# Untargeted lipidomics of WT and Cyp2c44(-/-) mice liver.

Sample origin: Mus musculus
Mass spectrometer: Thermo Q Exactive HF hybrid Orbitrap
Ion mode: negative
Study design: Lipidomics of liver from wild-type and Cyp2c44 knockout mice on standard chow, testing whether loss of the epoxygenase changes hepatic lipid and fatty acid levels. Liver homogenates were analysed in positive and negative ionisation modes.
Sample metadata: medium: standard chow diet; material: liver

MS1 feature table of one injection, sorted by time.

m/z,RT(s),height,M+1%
1502.0082,580,5.4e5,86
971.9407,580,3.5e5,65
927.9132,580,1.4e5,60
663.6665,580,1.3e5,-
873.8666,581,1.0e6,66
1437.9833,581,4.7e5,88
677.6820,581,3.3e5,50
691.6979,581,3.2e5,42
577.5924,581,2.5e5,44
829.8398,581,2.4e5,65
591.6088,581,1.6e5,48
717.7130,581,1.0e5,48
1463.9983,582,4.7e5,101
766.5406,582,2.8e5,-
1411.9677,582,2.7e5,86
680.6567,582,2.6e5,-
802.5623,582,2.5e5,-
763.5125,582,1.6e5,-
764.5217,582,1.3e5,-
1304.9716,582,1.1e5,41
725.9969,583,3.4e5,-
887.8832,583,1.6e5,67
841.8397,583,1.4e5,77
1188.8606,583,1.1e5,119
1399.9667,585,5.5e5,92
722.6678,585,5.5e5,48
1504.0248,585,3.7e5,91
889.8587,585,2.8e5,64
738.5044,585,2.3e5,58
941.9303,585,1.6e5,75
762.5086,586,3.2e5,-
857.8716,586,2.6e5,63
943.9454,586,2.4e5,64
955.9447,586,1.7e5,75
619.6400,587,2.5e5,46
957.9624,587,1.8e5,60
1441.0018,587,1.5e5,-
1414.9849,587,1.1e5,40
1013.9914,587,1.0e5,65
915.9142,588,2.7e5,63
633.6558,588,2.1e5,43
1429.0014,590,7.1e5,46
726.5008,590,2.2e5,81
739.5102,590,1.6e5,81
973.7516,590,1.1e5,-
1401.9819,591,4.5e5,90
885.9022,591,4.2e5,61
713.4953,591,3.1e5,84
947.7360,591,2.7e5,67
700.9890,591,1.1e5,-
405.3017,593,4.3e5,-
733.7451,593,1.1e5,59
661.6872,595,2.1e5,51
1002.8507,595,2.0e5,73
957.9615,595,1.4e5,78
1403.9970,595,4.7e5,86
1431.0126,595,1.5e5,57
701.4951,596,1.7e5,83
976.8346,596,1.5e5,66
1095.9067,599,1.8e5,67
927.9491,599,1.6e5,68
1069.8909,600,3.0e5,69
406.3051,600,1.2e5,15
954.8504,600,1.1e5,65
675.7027,600,1.8e5,47
928.8359,600,1.7e5,61
902.8199,600,1.1e5,68
1083.9067,602,1.1e5,73
1004.8662,603,1.6e5,73
1123.9377,603,1.3e5,70
927.7676,603,1.0e5,64
901.7519,604,2.2e5,60
1097.9222,607,5.3e5,72
930.8512,607,7.5e5,65
703.7343,607,2.6e5,51
956.8664,607,2.4e5,65
904.8355,608,7.2e5,63
717.7500,608,2.0e5,51
1111.9382,608,1.8e5,79
903.7675,610,1.1e5,53
918.8512,612,1.3e5,63
1125.9539,613,1.9e5,75
745.7817,614,2.2e5,55
1486.1673,614,1.8e5,96
932.8669,614,9.8e5,66
958.8822,614,3.5e5,70
759.7972,615,1.5e5,61
946.8822,618,1.3e5,62
1554.2300,619,2.0e5,107
960.8977,620,3.3e5,64
787.8288,620,2.6e5,59
214.9695,622,3.1e5,-
801.8444,622,1.7e5,60
829.8760,627,2.0e5,61
843.8915,629,1.5e5,64
871.9227,634,1.5e5,62
885.9389,635,1.2e5,-
913.9697,640,1.1e5,71
850.5621,652,4.2e5,-
762.5095,653,8.5e5,-
885.5517,653,5.7e5,-
827.5655,653,1.9e5,75
789.5277,653,1.0e5,-
886.5554,658,2.9e5,-
714.5093,658,1.5e5,-
878.5934,660,1.8e5,57
804.5765,661,3.9e5,41
742.5407,661,1.6e5,-
802.5621,662,7.3e5,47
766.5407,662,5.5e5,48
790.5407,662,5.1e5,49
763.5129,662,4.1e5,62
826.5622,662,3.7e5,-
830.5935,662,3.4e5,47
854.5933,662,2.8e5,52
851.5654,662,2.2e5,55
738.5095,662,1.8e5,-
887.5605,662,1.2e5,-
788.5241,663,2.1e5,-
831.6616,663,1.3e5,-
201.8026,672,1.6e5,-
201.9763,690,1.0e5,-
299.1874,697,1.0e5,-
212.9797,715,8.2e5,4
283.1922,715,2.5e5,18
245.1035,719,2.6e5,13
259.0827,719,1.1e5,-
231.9320,720,4.6e5,-
273.0985,721,2.6e5,15
243.0878,723,1.1e5,-
248.9747,724,1.8e5,-
306.9203,729,2.4e5,-
374.9076,729,1.8e5,-
442.8949,729,1.7e5,-
238.9323,729,1.6e5,-
510.8821,730,1.4e5,-
578.8695,730,1.2e5,-
458.8687,730,1.0e5,-
452.9237,732,1.2e6,8
520.9110,732,8.3e5,11
400.9102,732,7.4e5,-
332.9230,732,7.1e5,-
468.8974,732,7.0e5,-
536.8851,732,6.0e5,-
588.8982,732,5.8e5,10
604.8722,732,4.8e5,-
264.9348,732,4.5e5,-
656.8858,732,3.8e5,-
672.8599,732,3.5e5,-
740.8480,732,2.8e5,-
724.8738,732,2.6e5,-
808.8356,732,2.1e5,-
484.8715,732,1.8e5,-
303.1096,732,1.8e5,-
552.8593,732,1.8e5,-
792.8614,732,1.6e5,-
620.8460,732,1.6e5,-
688.8339,732,1.4e5,-
416.8843,732,1.4e5,100
876.8229,732,1.4e5,-
756.8220,732,1.3e5,-
348.8967,732,1.2e5,-
824.8099,732,1.1e5,-
317.1251,733,3.2e5,16
259.1190,733,2.9e5,-
345.1565,733,2.4e5,-
403.1984,733,2.4e5,18
419.1937,733,2.3e5,22
375.1672,733,2.3e5,17
361.1518,733,2.3e5,19
331.1410,733,2.2e5,19
387.2036,733,2.0e5,-
329.1617,733,1.9e5,-
389.1831,733,1.8e5,18
477.2352,733,1.8e5,22
317.1614,733,1.7e5,-
315.1462,733,1.7e5,-
431.2295,733,1.7e5,20
373.1878,733,1.6e5,-
461.2406,733,1.6e5,26
431.1931,733,1.6e5,20
417.1779,733,1.5e5,-
433.2090,733,1.5e5,26
283.1195,733,1.5e5,-
301.1303,733,1.5e5,-
447.2248,733,1.5e5,-
391.1626,733,1.5e5,-
445.2454,733,1.4e5,-
373.1516,733,1.4e5,-
375.2036,733,1.4e5,-
447.1882,733,1.4e5,-
475.2193,733,1.4e5,-
299.1147,733,1.3e5,-
459.2247,733,1.3e5,-
403.1621,733,1.3e5,-
347.1360,733,1.3e5,-
435.1886,733,1.3e5,-
401.1828,733,1.3e5,-
275.1141,733,1.2e5,-
391.1989,733,1.2e5,-
357.1568,733,1.2e5,-
505.2666,733,1.2e5,-
489.2713,733,1.2e5,-
275.1506,733,1.2e5,-
445.2090,733,1.2e5,-
377.2738,733,1.2e5,-
343.1409,733,1.2e5,-
255.0880,733,1.2e5,-
313.1308,733,1.1e5,-
415.1986,733,1.1e5,-
521.2616,733,1.1e5,-
405.1783,733,1.1e5,-
329.1254,733,1.1e5,-
461.2041,733,1.1e5,-
419.2298,733,1.1e5,-
331.1773,733,1.0e5,-
231.0878,734,2.8e5,11
359.1723,734,1.7e5,20
333.1204,734,1.3e5,-
387.1673,734,1.2e5,-
333.1567,734,1.1e5,-
213.0385,734,1.1e5,-
885.5517,735,3.3e5,-
834.5308,735,3.1e5,50
810.5307,735,2.3e5,48
287.1144,735,2.0e5,-
247.0827,737,1.1e5,-
291.0341,751,1.9e5,-
501.1965,757,1.1e5,27
487.1808,757,1.1e5,-
401.1074,764,1.2e5,-
443.1545,764,1.3e5,21
212.9114,800,1.1e5,-
200.1198,833,1.2e5,-
429.1387,833,1.0e5,-
225.0133,848,2.2e5,-
222.0887,873,1.3e5,11
256.1305,874,1.4e5,-
